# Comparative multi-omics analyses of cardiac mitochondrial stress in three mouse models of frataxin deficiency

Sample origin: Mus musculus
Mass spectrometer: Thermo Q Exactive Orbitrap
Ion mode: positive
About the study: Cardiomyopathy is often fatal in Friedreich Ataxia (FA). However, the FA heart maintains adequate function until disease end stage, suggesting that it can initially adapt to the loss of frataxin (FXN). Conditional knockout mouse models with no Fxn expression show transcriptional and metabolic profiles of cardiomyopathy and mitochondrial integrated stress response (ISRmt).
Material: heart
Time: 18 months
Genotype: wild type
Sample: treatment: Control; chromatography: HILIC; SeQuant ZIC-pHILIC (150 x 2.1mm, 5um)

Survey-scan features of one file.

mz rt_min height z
258.110 9.84 3.6e7 1
114.066 9.86 7.1e6 -
389.179 9.86 4.1e6 1
132.068 9.86 1.6e6 -
132.086 9.86 1.3e6 -
132.065 9.86 6.8e5 -
133.074 9.88 1.1e7 -
83.060 9.88 3.6e6 -
81.045 9.88 1.3e6 -
263.134 9.88 8.3e5 -
87.079 9.88 6.4e5 -
154.058 9.90 3.7e6 1
123.055 9.90 1.7e6 1
285.128 9.90 1.1e6 -
132.077 9.92 1.1e9 1
133.080 9.92 4.6e7 1
525.285 9.92 1.3e7 1
264.143 9.92 2.5e6 -
394.215 9.92 1.4e6 1
787.424 9.92 1.3e6 1
115.050 9.92 8.3e5 -
72.055 9.92 6.4e5 -
852.958 9.92 5.7e5 2
263.146 9.94 1.4e8 1
133.074 9.94 1.1e7 1
656.354 9.94 1.4e6 1
136.048 9.94 1.2e6 -
416.197 9.94 7.5e5 1
156.077 9.96 4.9e6 -
918.493 9.96 7.0e5 -
90.055 10.00 1.9e7 -
114.066 10.00 1.3e7 1
156.077 10.04 1.6e7 -
120.065 10.04 6.3e6 1
230.095 10.06 8.6e6 1
245.106 10.06 1.3e6 1
126.022 10.06 9.8e5 -
361.165 10.08 3.1e6 1
186.106 10.08 2.5e6 1
343.164 10.08 1.3e6 1
252.077 10.08 6.7e5 -
90.055 10.10 2.2e7 1
118.086 10.10 1.7e6 -
178.058 10.12 8.9e5 -
156.077 10.14 3.3e7 1
110.071 10.14 8.6e5 1
262.128 10.16 8.6e7 1
128.018 10.16 1.2e6 -
147.076 10.18 1.8e6 -
111.055 10.20 5.8e5 -
118.086 10.22 1.8e6 1
146.092 10.24 1.4e6 1
247.057 10.26 2.5e6 1
126.017 10.26 1.6e6 -
110.027 10.28 5.3e6 1
108.011 10.28 1.7e6 -
235.041 10.30 5.9e5 -
248.112 10.32 3.8e7 1
114.091 10.34 1.2e6 -
148.004 10.36 1.4e6 -
697.101 10.36 9.6e5 1
251.036 10.38 8.7e7 1
167.048 10.38 4.8e7 1
143.048 10.38 2.7e7 1
626.080 10.38 1.6e7 1
127.021 10.38 6.4e6 -
518.092 10.38 6.0e6 1
751.094 10.38 2.8e6 1
876.109 10.38 2.4e6 1
393.077 10.38 2.3e6 1
147.069 10.38 1.8e6 -
643.106 10.38 1.1e6 1
893.136 10.38 9.8e5 1
130.043 10.38 6.4e5 -
126.022 10.40 7.9e8 1
501.065 10.40 2.4e7 1
376.050 10.40 2.2e7 1
127.025 10.40 1.8e7 1
108.011 10.40 3.8e6 -
127.019 10.40 2.8e6 -
768.121 10.40 8.7e5 1
80.964 10.40 6.3e5 -
84.044 10.41 5.3e6 -
101.071 10.43 3.3e6 -
130.044 10.43 1.6e6 -
126.031 10.43 6.8e5 -
522.120 10.45 9.4e6 1
647.134 10.45 3.9e6 1
272.090 10.45 2.4e6 -
772.149 10.45 2.2e6 1
897.164 10.45 1.4e6 1
397.105 10.45 1.1e6 -
147.076 10.47 6.3e8 1
130.050 10.47 2.0e8 1
171.076 10.47 1.6e7 1
131.053 10.47 1.1e7 1
84.044 10.47 5.9e6 1
148.073 10.47 4.5e6 -
104.070 10.47 3.1e6 -
216.063 10.49 6.1e5 -
